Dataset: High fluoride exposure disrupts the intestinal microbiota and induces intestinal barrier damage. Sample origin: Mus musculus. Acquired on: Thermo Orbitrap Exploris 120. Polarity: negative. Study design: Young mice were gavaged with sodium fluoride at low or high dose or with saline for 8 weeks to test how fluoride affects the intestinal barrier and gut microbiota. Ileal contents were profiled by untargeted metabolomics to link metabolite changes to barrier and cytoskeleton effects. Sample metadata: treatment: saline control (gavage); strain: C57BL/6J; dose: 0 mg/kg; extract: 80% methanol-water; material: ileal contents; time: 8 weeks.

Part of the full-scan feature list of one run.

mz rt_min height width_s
187.8607 0.77 1.6e6 10
189.8577 0.77 1.0e6 11
208.9846 0.77 4.8e5 5
290.8734 0.77 5.8e5 4
185.9936 0.77 4.2e5 4
213.8889 0.78 2.8e6 6
160.0612 0.78 8.5e5 5
288.8764 0.78 6.0e5 5
103.0035 0.79 2.7e6 6
215.8859 0.79 1.9e6 6
157.0115 0.79 5.1e5 4
201.0378 0.80 6.0e5 3
271.1030 0.80 5.7e5 4
431.1399 0.80 5.4e5 4
146.9827 0.80 7.9e5 4
178.9200 0.80 3.9e5 5
317.0985 0.81 5.8e5 4
458.0601 0.82 6.4e5 12
341.8937 0.82 4.2e5 7
75.0086 0.82 1.5e6 12
273.0723 0.82 1.1e6 9
227.0669 0.82 5.9e5 9
87.0086 0.83 2.4e6 9
339.8969 0.83 4.4e5 8
287.9849 0.84 1.3e6 10
401.1292 0.84 8.7e5 11
96.9599 0.85 1.9e6 7
112.9854 0.85 8.9e5 6
399.0454 0.85 7.0e5 10
387.1136 0.86 1.3e6 12
87.0086 0.86 2.8e6 2
75.0086 0.89 1.6e6 3
235.9257 0.91 7.7e5 6
254.9812 0.92 1.2e6 4
190.9281 0.93 8.8e5 6
549.1664 0.93 1.8e6 11
262.0016 0.93 1.3e6 2
251.9728 0.93 5.3e5 2
288.0831 0.93 4.5e5 3
75.0086 0.94 1.7e6 19
281.9855 0.94 9.3e5 1
150.0419 0.94 6.2e5 1
531.1560 0.94 4.8e5 3
126.9527 0.94 1.3e6 4
262.0247 0.94 9.0e5 2
195.0291 0.94 6.1e5 1
305.0193 0.94 4.0e5 1
236.0776 0.94 3.9e5 3
295.0598 0.95 3.2e6 1
269.0873 0.95 2.1e6 3
711.2191 0.95 2.0e6 2
271.0316 0.95 1.8e6 1
145.0139 0.95 1.5e6 2
591.1770 0.95 1.3e6 2
187.1085 0.95 8.1e5 2
873.2713 0.95 7.5e5 2
755.2444 0.95 6.0e5 1
463.0883 0.95 5.6e5 1
205.0285 0.95 5.4e5 2
581.1479 0.95 5.4e5 2
301.0420 0.95 5.1e5 1
593.1920 0.95 5.0e5 2
294.9805 0.95 4.6e5 1
430.0531 0.95 4.5e5 1
271.0060 0.95 4.3e5 1
227.9639 0.95 4.2e5 7
217.0826 0.95 3.1e6 2
191.0194 0.95 2.6e6 1
264.9880 0.95 2.5e6 2
174.0404 0.95 2.5e6 2
116.0351 0.95 2.2e6 2
321.0827 0.95 2.0e6 2
187.0721 0.95 1.6e6 2
411.0898 0.95 1.4e6 2
173.0088 0.95 1.4e6 2
210.0074 0.95 1.3e6 1
261.0723 0.95 1.2e6 1
723.2190 0.95 1.2e6 2
374.0767 0.95 1.2e6 1
158.0455 0.95 1.2e6 2
329.0113 0.95 1.1e6 4
231.0618 0.95 1.1e6 1
855.2605 0.95 1.1e6 2
419.1048 0.95 1.1e6 1
713.1949 0.95 1.0e6 1
326.0737 0.95 1.0e6 1
301.9975 0.95 1.0e6 2
322.0457 0.95 1.0e6 2
234.0073 0.95 9.5e5 2
236.0230 0.95 9.5e5 1
245.1138 0.95 9.4e5 2
209.0121 0.95 9.1e5 1
147.0296 0.95 8.4e5 2
845.2359 0.95 7.6e5 2
313.0420 0.95 7.5e5 1
231.0982 0.95 7.4e5 2
833.2405 0.95 7.2e5 1
332.1094 0.95 6.7e5 2
236.0593 0.95 6.7e5 2
257.0523 0.95 6.6e5 1
237.0546 0.95 6.1e5 1
385.1105 0.95 6.0e5 1
302.1351 0.95 6.0e5 3
299.0006 0.95 5.9e5 2
190.0718 0.95 5.7e5 2
677.2137 0.95 5.7e5 1
249.0613 0.95 5.4e5 1
137.0354 0.95 5.3e5 2
444.1362 0.95 5.3e5 2
987.3024 0.95 5.3e5 2
299.0369 0.95 5.1e5 2
363.0587 0.95 5.0e5 2
635.2028 0.95 4.8e5 2
490.0737 0.95 4.8e5 1
272.0883 0.95 4.8e5 2
337.0767 0.95 4.6e5 1
229.0825 0.95 4.6e5 2
306.9352 0.95 4.5e5 2
356.0839 0.95 4.5e5 1
239.0225 0.95 4.4e5 2
250.0385 0.95 4.4e5 1
175.0721 0.95 4.3e5 1
941.2993 0.95 4.2e5 2
483.1344 0.95 4.2e5 1
204.0510 0.95 4.1e5 2
284.0629 0.95 4.1e5 1
357.0304 0.95 4.0e5 1
197.9896 0.96 3.1e6 2
271.9901 0.96 2.6e6 2
296.0631 0.96 2.2e6 1
180.0332 0.96 2.1e6 2
289.0672 0.96 1.9e6 3
187.0416 0.96 1.7e6 2
148.0435 0.96 1.6e6 2
122.0245 0.96 1.6e6 2
186.0404 0.96 1.4e6 2
204.0874 0.96 1.3e6 2
216.0986 0.96 1.3e6 2
218.0666 0.96 1.2e6 2
458.1155 0.96 1.2e6 1
195.0335 0.96 1.1e6 2
168.0178 0.96 9.9e5 1
292.0349 0.96 9.7e5 2
191.0016 0.96 8.4e5 1
124.0149 0.96 8.3e5 2
247.0931 0.96 8.0e5 2
183.0157 0.96 7.8e5 1
216.0511 0.96 7.6e5 2
210.0437 0.96 7.2e5 2
203.0193 0.96 7.2e5 2
319.0535 0.96 7.1e5 1
189.0401 0.96 6.8e5 2
794.2556 0.96 6.5e5 1
342.0680 0.96 6.5e5 2
280.0684 0.96 6.4e5 1
249.0070 0.96 5.7e5 2
977.2794 0.96 5.5e5 2
202.0717 0.96 5.1e5 2
348.0610 0.96 4.9e5 1
674.2142 0.96 4.9e5 1
135.0310 0.96 4.8e5 1
181.0172 0.96 4.8e5 3
353.0719 0.96 4.8e5 1
221.0120 0.96 4.7e5 1
253.0383 0.96 4.5e5 2
809.2542 0.96 4.5e5 2
316.1143 0.96 4.5e5 2
211.0277 0.96 4.5e5 1
179.0017 0.96 4.3e5 1
234.0006 0.96 4.3e5 2
186.0453 0.96 4.2e5 2
209.0564 0.96 4.2e5 1
443.1158 0.96 4.0e5 1
194.0125 0.96 4.0e5 2
177.0765 0.96 3.8e5 1
279.0388 0.96 2.6e6 3
275.0879 0.96 2.2e6 2
350.1085 0.96 8.1e5 2
312.0542 0.96 5.6e5 2
938.2986 0.96 5.0e5 1
172.0613 0.96 4.6e5 2
337.9995 0.96 4.2e5 2
330.1299 0.96 4.1e5 3
806.2548 0.96 4.0e5 2
372.1038 0.96 2.5e6 2
257.0774 0.96 1.8e6 2
308.0990 0.96 1.2e6 3
328.0892 0.96 1.1e6 1
317.0986 0.96 8.7e5 2
231.9672 0.96 8.6e5 2
356.1089 0.96 6.1e5 2
232.9751 0.96 5.1e5 2
240.0486 0.96 4.9e5 2
294.0646 0.96 4.6e5 3
306.0572 0.96 4.4e5 3
164.0118 0.96 3.9e5 2
279.0593 0.96 3.8e5 1
404.1301 0.97 9.0e5 2
182.0455 0.97 8.3e5 3
133.0503 0.97 9.8e5 3
188.9488 0.97 5.1e5 3
162.8388 0.98 5.3e5 1
159.0295 0.98 4.4e5 4
302.0655 0.99 5.1e5 2
315.9674 0.99 4.0e5 5
245.0774 1.00 6.3e5 3
451.0356 1.00 2.2e6 3
274.1038 1.00 6.3e5 3
217.1190 1.00 5.4e5 3
447.1624 1.00 5.2e5 2
461.0644 1.01 2.6e6 3
323.0979 1.01 1.6e6 3
542.2134 1.01 1.2e6 2
399.0956 1.01 1.0e6 3
360.1289 1.01 7.6e5 3
776.1979 1.01 7.3e5 2
216.0430 1.01 7.3e5 2
163.0397 1.01 6.9e5 3
506.0622 1.01 4.9e5 3
641.1302 1.01 4.0e5 3
783.2611 1.01 3.8e5 2
250.0577 1.01 2.1e6 3
373.1357 1.01 9.1e5 3
238.0249 1.01 4.0e5 4
245.1138 1.02 1.8e6 3
849.2814 1.02 5.0e5 2
758.7444 1.02 4.0e5 3
231.1345 1.02 9.6e5 2
297.0214 1.02 6.2e5 7
495.1823 1.03 2.2e6 3
295.1028 1.03 1.1e6 3
203.1034 1.03 1.0e6 2
248.0534 1.03 6.7e5 5
375.1515 1.03 4.0e5 3
428.0431 1.03 1.9e6 5
325.9962 1.03 1.3e6 4
189.0401 1.03 1.2e6 4
824.7649 1.03 4.8e5 2
258.1454 1.03 4.1e5 4
315.9795 1.04 4.6e5 11
257.0774 1.04 9.3e5 3
264.0180 1.04 7.4e5 5
757.2316 1.04 6.3e5 2
235.9257 1.04 5.1e5 5
846.2553 1.04 4.9e5 2
222.0441 1.04 1.1e6 4
282.0838 1.04 9.8e5 2
190.9281 1.04 6.9e5 5
823.2529 1.04 6.5e5 2
418.1934 1.04 5.6e5 3
267.0730 1.05 1.5e6 3
889.2735 1.05 6.0e5 2
302.0986 1.05 4.9e5 4
332.1093 1.05 4.0e5 3
219.0771 1.05 2.2e6 3
447.1497 1.05 5.6e5 1
238.0716 1.05 3.8e5 3
376.1350 1.06 1.7e6 3
955.2955 1.06 5.2e5 2
352.0810 1.06 4.6e5 2
325.0340 1.06 2.9e6 2
255.9950 1.06 2.3e6 4
341.0109 1.06 1.7e6 3
187.1084 1.06 1.1e6 2
411.0851 1.06 9.8e5 2
184.0611 1.06 7.5e5 3
274.1402 1.06 6.5e5 2
402.1147 1.06 5.9e5 2
415.1822 1.06 4.5e5 1
341.0591 1.06 4.4e5 3
433.1931 1.06 4.4e5 2
115.0034 1.07 2.0e6 3
343.0774 1.07 1.9e6 2
356.1088 1.07 1.8e6 2
491.1179 1.07 1.2e6 2
292.1031 1.07 1.0e6 3
331.0776 1.07 9.7e5 3
450.1150 1.07 8.9e5 2
260.0230 1.07 8.6e5 4
388.1350 1.07 8.5e5 3
335.0909 1.07 7.8e5 3
158.9423 1.07 7.4e5 4
204.0874 1.07 6.4e5 2
374.1196 1.07 5.7e5 1
286.0497 1.07 5.3e5 3
405.1623 1.07 3.9e5 2
222.0400 1.07 2.4e6 3
414.1144 1.07 1.5e6 2
393.0963 1.07 1.0e6 3
401.1668 1.07 9.5e5 2
231.1345 1.07 7.5e5 2
248.0229 1.07 6.9e5 3
230.0666 1.07 5.2e5 9
278.0335 1.07 4.3e5 6
494.1631 1.08 2.9e6 2
323.0977 1.08 2.3e6 2
73.0294 1.08 1.6e6 2
447.1628 1.08 1.4e6 2
217.1189 1.08 1.2e6 4
165.0223 1.08 8.0e5 5
147.0295 1.08 7.1e5 3
186.0404 1.08 7.0e5 4
99.0086 1.08 6.3e5 3
445.1927 1.08 5.2e5 2
382.0997 1.08 5.1e5 2
223.0278 1.08 4.5e5 3
173.0927 1.08 1.9e6 2
218.0666 1.08 1.4e6 3
254.0699 1.08 1.1e6 4
489.1368 1.08 7.5e5 2
582.1970 1.08 6.3e5 2
200.0560 1.08 5.6e5 6
440.1891 1.08 5.2e5 1
334.0763 1.08 5.1e5 2
243.0981 1.08 4.9e5 3
142.0506 1.09 2.6e6 3
364.0556 1.09 2.3e6 2
312.0942 1.09 2.0e6 2
384.1152 1.09 2.0e6 2
569.1619 1.09 1.6e6 2
356.1202 1.09 1.3e6 2
497.1077 1.09 7.1e5 3
631.1526 1.09 6.3e5 2
800.2811 1.09 6.2e5 1
395.1311 1.09 4.3e5 2
329.0849 1.09 7.0e5 3
502.1678 1.09 4.6e5 2
88.0402 1.10 1.6e6 3
261.1087 1.10 4.0e5 4
518.1744 1.10 3.0e6 2
355.1236 1.10 5.1e5 3
382.1358 1.11 1.9e6 2
103.0398 1.11 8.6e5 3
341.1092 1.11 5.8e5 2
361.0696 1.11 5.6e5 3
310.1136 1.11 4.0e5 3
190.0717 1.11 2.4e6 3
503.1635 1.11 1.4e6 2
231.0982 1.11 8.4e5 6
259.1295 1.12 3.2e6 3
379.1059 1.12 6.3e5 5
297.1185 1.12 6.0e5 4
287.0891 1.12 5.9e5 2
349.0449 1.12 4.8e5 3
252.0750 1.12 4.3e5 3
269.9742 1.12 4.2e5 9
322.0694 1.12 3.9e5 3
346.1248 1.12 9.3e5 3
455.1397 1.12 8.9e5 6
274.0384 1.12 6.2e5 4
482.0970 1.12 5.2e5 2
233.0121 1.12 5.1e5 6
314.0736 1.12 4.7e5 2
319.0658 1.12 4.1e5 2
202.1081 1.12 4.0e5 3
205.0649 1.12 1.0e6 3
262.1291 1.12 7.6e5 3
567.1863 1.12 5.8e5 3
98.9557 1.12 4.7e5 29
345.1408 1.12 4.3e5 3
358.1608 1.12 4.1e5 2
292.1397 1.13 8.4e5 4
114.9328 1.13 7.9e5 11
360.0979 1.13 6.7e5 5
221.0662 1.13 4.8e5 3
317.0202 1.13 3.9e5 3
265.9883 1.13 2.5e6 4
491.1928 1.13 2.2e6 3
576.2818 1.13 1.3e6 2
255.9596 1.13 1.1e6 3
215.1033 1.13 8.8e5 3
351.0770 1.13 7.9e5 3
412.0601 1.13 7.9e5 5
485.1503 1.13 6.0e5 3
274.0220 1.13 5.2e5 5
308.0804 1.13 5.1e5 4
406.1036 1.14 1.2e6 5
101.0242 1.14 1.1e6 172
205.0714 1.14 7.9e5 4
257.9566 1.14 7.6e5 3
284.0250 1.14 6.8e5 6
170.8705 1.14 4.4e5 4
215.0324 1.14 1.6e6 5
449.1404 1.14 7.6e5 3
439.1118 1.14 6.8e5 2
275.0227 1.14 5.8e5 4
232.1187 1.14 4.1e5 3
125.0354 1.15 2.3e6 3
230.1142 1.15 1.3e6 3
213.0262 1.15 8.4e5 3
181.0000 1.15 7.3e5 3
133.0504 1.15 5.6e5 3
201.1241 1.15 8.7e5 3
313.0784 1.16 9.1e5 3
365.0399 1.16 7.8e5 3
265.0924 1.16 5.7e5 3
281.9736 1.16 4.4e5 8
330.0685 1.16 1.5e6 3
186.0768 1.16 7.6e5 3
325.1066 1.16 6.2e5 4
